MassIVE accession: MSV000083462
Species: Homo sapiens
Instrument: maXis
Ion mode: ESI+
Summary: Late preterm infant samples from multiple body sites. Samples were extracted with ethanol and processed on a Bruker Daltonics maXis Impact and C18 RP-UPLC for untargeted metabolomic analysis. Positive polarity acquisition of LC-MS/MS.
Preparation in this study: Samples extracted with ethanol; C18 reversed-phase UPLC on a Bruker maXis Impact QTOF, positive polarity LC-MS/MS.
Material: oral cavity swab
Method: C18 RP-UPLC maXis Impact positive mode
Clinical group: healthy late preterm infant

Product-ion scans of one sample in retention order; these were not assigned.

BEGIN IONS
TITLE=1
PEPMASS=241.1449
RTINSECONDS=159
105.034 17
105.070 8
111.036 6
126.057 100
147.084 7
163.080 5
217.076 8
241.142 18
END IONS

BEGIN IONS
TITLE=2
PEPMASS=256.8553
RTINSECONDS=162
102.095 18
105.072 27
123.119 7
133.067 23
137.062 100
138.065 11
145.052 10
163.078 10
165.092 8
202.111 13
END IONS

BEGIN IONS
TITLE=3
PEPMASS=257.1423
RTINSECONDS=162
102.093 9
105.036 6
105.072 30
122.038 7
133.067 28
137.062 100
138.066 7
163.077 9
165.094 12
202.113 7
END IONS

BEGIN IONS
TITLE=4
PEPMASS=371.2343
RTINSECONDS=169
84.963 16
89.062 100
133.088 67
169.018 8
177.117 14
187.030 20
205.044 21
209.048 6
227.063 25
245.073 10
END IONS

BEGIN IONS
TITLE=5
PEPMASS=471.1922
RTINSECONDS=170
233.081 7
234.090 24
235.095 8
243.090 6
259.086 7
262.117 5
267.163 6
283.157 13
441.182 9
471.194 100
END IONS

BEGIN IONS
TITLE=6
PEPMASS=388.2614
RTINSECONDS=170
87.046 3
89.062 100
107.072 4
133.089 81
134.094 5
137.099 3
177.115 23
178.121 5
219.094 3
371.235 9
END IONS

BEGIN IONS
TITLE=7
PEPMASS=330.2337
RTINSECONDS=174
81.073 4
84.083 5
105.036 31
115.041 4
116.109 37
123.120 12
142.125 6
149.063 100
150.066 6
330.234 7
END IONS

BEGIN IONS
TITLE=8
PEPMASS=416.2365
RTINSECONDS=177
102.094 6
115.041 12
123.119 27
145.052 10
159.069 38
202.111 39
216.127 100
217.130 10
242.145 7
416.237 16
END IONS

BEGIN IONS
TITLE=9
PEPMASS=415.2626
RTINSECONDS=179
89.062 58
123.120 24
133.088 46
145.053 31
177.116 11
202.111 100
216.128 11
228.125 8
239.130 14
249.070 8
END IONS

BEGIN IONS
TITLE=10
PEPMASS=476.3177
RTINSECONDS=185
89.062 59
90.067 4
133.089 100
134.092 8
177.116 39
178.120 4
221.143 6
267.162 5
459.292 16
460.294 4
END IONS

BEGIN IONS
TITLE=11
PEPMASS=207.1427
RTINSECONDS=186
79.057 10
81.072 25
91.057 10
93.072 9
95.089 41
97.068 100
98.071 15
105.036 11
123.083 23
141.095 15
END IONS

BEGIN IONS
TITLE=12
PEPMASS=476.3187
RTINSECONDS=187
87.046 5
89.062 89
90.065 5
133.089 100
134.094 9
177.117 33
216.127 5
221.143 6
249.120 4
459.291 15
END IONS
